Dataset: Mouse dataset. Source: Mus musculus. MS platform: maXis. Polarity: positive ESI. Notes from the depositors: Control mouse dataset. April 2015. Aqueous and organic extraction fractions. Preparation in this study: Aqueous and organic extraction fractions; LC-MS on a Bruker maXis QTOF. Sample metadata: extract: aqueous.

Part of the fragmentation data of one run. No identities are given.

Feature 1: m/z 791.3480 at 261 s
>50%: m/z 207.1111 215.1358 219.1325 227.0999
10-50%: m/z 129.1010 143.1186 155.0779 173.1255 185.0913 199.1042 228.1327 355.1548 427.2351 546.3029 588.2706 701.3406 706.3970 789.4587

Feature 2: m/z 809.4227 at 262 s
>50%: m/z 187.1071 807.9139
10-50%: m/z 143.1172 156.0784 159.1102 173.1284 188.1064 201.1194 212.1060 233.1266 278.1167 286.1754 447.1863 501.2592 501.7523 570.7950 688.3419 809.4116

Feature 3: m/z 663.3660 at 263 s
>50%: m/z 120.0820 129.1022 136.0729 147.0753 159.0737 197.1290 233.1634 243.1315 261.1564 390.2000
10-50%: m/z 110.0736 175.1140 185.0923 201.1220 213.0868 244.1331 246.1468 475.1727

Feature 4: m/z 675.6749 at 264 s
>50%: m/z 129.1013
10-50%: m/z 120.0809 143.1157 147.0777 159.1139 169.1348 185.0935 201.1214 223.1580 226.1162 226.1532 227.0979 233.1459 244.0900 251.1470 341.2140 413.1931 529.2423

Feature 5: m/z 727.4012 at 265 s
>50%: m/z 129.1036 212.1013 327.1299 442.7454 443.2399
10-50%: m/z 110.0714 136.0749 147.0770 198.1324 199.1077 200.1406 226.1512 229.1515 278.1161 278.1501 285.1566 494.2990 511.2489

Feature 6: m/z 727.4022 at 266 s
>50%: m/z 129.1018 442.7437
10-50%: m/z 183.1478 187.1090 200.1379 201.1261 205.0975 226.1194 278.1445 327.1317 374.2366 395.2205 440.2052 445.2710 535.8102 590.8292 639.3243 720.3980

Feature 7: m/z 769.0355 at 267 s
>50%: m/z 235.1072
10-50%: m/z 120.0814 129.1012 133.0621 145.0981 147.0730 157.0950 185.0896 189.0824 215.1351 217.0831 220.0924 229.1160 229.1528 236.1125 263.1021 371.1874 408.1540

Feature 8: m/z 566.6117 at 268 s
>50%: m/z 110.0731 129.1019 136.0748 159.0909 189.0880 201.1183
10-50%: m/z 120.0788 130.0469 141.1032 157.0991 173.1285 183.1121 226.1545 229.1496 273.1799 284.1457 340.1876 485.2311

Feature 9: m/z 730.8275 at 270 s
>50%: m/z 136.0755 201.1262 728.3260
10-50%: m/z 120.0794 143.1124 171.1114 173.1298 187.1067 199.1780 207.1100 235.1081 252.1281 257.1275 278.1522 327.1289 442.7462 622.0181 729.3259

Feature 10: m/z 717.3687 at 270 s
>50%: m/z 129.1040 143.1160 171.1479 272.1587
10-50%: m/z 120.0790 155.0800 159.1098 171.1104 175.1197 187.1042 197.1269 199.1404 282.1179 370.2380 385.2199 419.2244 587.2939 660.3197

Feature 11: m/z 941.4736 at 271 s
>50%: m/z 520.2415
10-50%: m/z 171.0743 188.1055 212.1021 226.1162 244.0892 262.1207 408.2245 423.1822 454.2250 456.2101 494.2597 521.2404 523.2354 663.3409 688.3207 691.4177 874.4568

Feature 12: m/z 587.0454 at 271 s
>50%: m/z 110.0726 129.1022 136.0755 169.1308
10-50%: m/z 101.0715 120.0791 173.0872 185.0867 199.1789 201.1216 226.1179 243.1334 244.1317 285.1656 341.6927 463.7624 518.7678 545.3170
